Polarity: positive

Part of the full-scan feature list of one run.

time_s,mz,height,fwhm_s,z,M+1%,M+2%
1061,567.862,2.4e1,4,-,-,-
1062,582.553,6.6e1,9,-,-,-
1062,605.856,6.1e1,8,-,-,-
1062,1074.654,4.7e1,8,-,-,-
1062,431.892,3.0e1,7,-,-,-
1062,1450.567,2.1e1,4,-,-,-
1062,506.439,2.0e1,3,-,-,-
1062,102.096,1.9e1,10,-,-,-
1062,877.774,6.2e1,10,-,-,-
1062,401.917,5.0e1,13,-,-,-
1062,839.757,2.0e1,5,-,-,-
1063,676.612,6.2e1,7,1,52,-
1063,809.800,5.2e1,7,-,-,-
1063,658.557,4.4e1,5,-,-,-
1063,524.479,3.9e1,5,-,-,-
1063,703.816,2.9e1,4,-,-,-
1063,771.786,2.8e1,6,-,-,-
1063,537.486,2.7e1,3,-,-,-
1063,841.758,2.3e1,4,-,-,-
1063,673.842,5.6e1,10,-,-,-
1063,562.492,5.3e1,6,-,-,-
1063,1013.730,5.2e1,4,-,-,-
1063,668.566,5.1e1,4,-,-,-
1063,588.498,4.7e1,8,-,-,-
1063,565.509,4.3e1,6,-,-,-
1063,945.754,4.2e1,7,-,-,-
1063,567.519,3.7e1,5,-,-,-
1063,1382.614,3.5e1,8,-,-,-
1063,523.466,3.1e1,14,-,-,-
1063,675.613,2.7e1,5,-,-,-
1063,1285.645,2.5e1,6,-,-,-
1063,669.588,2.3e1,5,-,-,-
1064,614.515,3.9e1,4,-,-,-
1064,508.445,3.8e1,8,-,-,-
1064,1006.677,3.4e1,4,-,-,-
1064,1278.588,3.0e1,7,-,-,-
1064,823.433,2.6e1,6,-,-,-
1064,446.865,2.5e1,4,-,-,-
1064,1181.641,2.4e1,4,-,-,-
1064,1315.635,1.4e1,6,-,-,-
1064,674.591,5.8e1,4,-,-,-
1064,638.608,5.8e1,4,-,-,-
1064,704.631,5.4e1,4,-,-,-
1064,938.692,5.2e1,9,-,-,-
1064,633.564,5.1e1,5,-,-,-
1064,821.469,5.1e1,6,-,-,-
1064,551.500,3.5e1,5,-,-,-
1064,549.468,3.4e1,4,-,-,-
1064,1222.628,1.9e1,3,-,-,-
1064,527.384,1.7e1,5,-,-,-
1065,644.559,6.3e1,5,-,-,-
1065,568.531,5.7e1,3,-,-,-
1065,658.572,5.1e1,8,-,-,-
1065,698.606,3.5e1,4,-,-,-
1065,682.580,3.3e1,3,-,-,-
1065,583.566,2.9e1,4,-,-,-
1065,1045.695,2.1e1,7,-,-,-
1065,669.555,2.1e1,4,-,-,-
1065,592.531,7.7e1,8,-,-,-
1065,662.604,7.4e1,3,1,47,-
1065,596.565,7.3e1,7,-,-,-
1065,552.507,6.6e1,6,-,-,-
1065,576.508,6.1e1,4,-,-,-
1065,548.478,5.6e1,3,-,-,-
1065,688.613,5.1e1,7,-,-,-
1065,537.873,4.8e1,4,-,-,-
1065,623.581,4.5e1,5,-,-,-
1065,601.502,4.0e1,5,-,-,-
1065,563.484,3.6e1,5,-,-,-
1065,575.483,3.5e1,10,-,-,-
1065,665.624,3.4e1,5,-,-,-
1066,590.517,7.1e1,11,-,-,-
1066,564.509,7.0e1,5,-,-,-
1066,595.552,5.2e1,8,-,-,-
1066,579.532,5.2e1,7,-,-,-
1066,734.744,5.1e1,3,-,-,-
1066,581.529,5.0e1,5,-,-,-
1066,591.523,4.9e1,6,-,-,-
1066,631.538,4.6e1,4,-,-,-
1066,870.702,4.6e1,3,-,-,-
1066,526.496,3.9e1,10,-,-,-
1066,600.500,3.9e1,4,-,-,-
1066,561.475,3.6e1,3,-,-,-
1066,573.464,2.8e1,3,-,-,-
1067,554.524,6.1e1,8,-,-,-
1067,574.497,5.0e1,4,-,-,-
1067,534.471,4.4e1,3,-,-,-
1067,670.568,4.1e1,6,-,-,-
1067,510.469,3.4e1,7,-,-,-
1067,541.514,2.3e1,5,-,-,-
1067,977.716,1.7e1,4,-,-,-
1067,616.533,6.2e1,9,-,-,-
1067,602.515,5.3e1,4,-,-,-
1067,605.530,5.3e1,4,-,-,-
1067,553.511,4.6e1,7,-,-,-
1067,520.442,2.7e1,7,-,-,-
1068,639.602,3.3e1,6,-,-,-
1068,667.656,2.5e1,3,-,-,-
1068,1021.572,3.7e1,3,-,-,-
1069,113.020,7.5e1,3,-,-,-
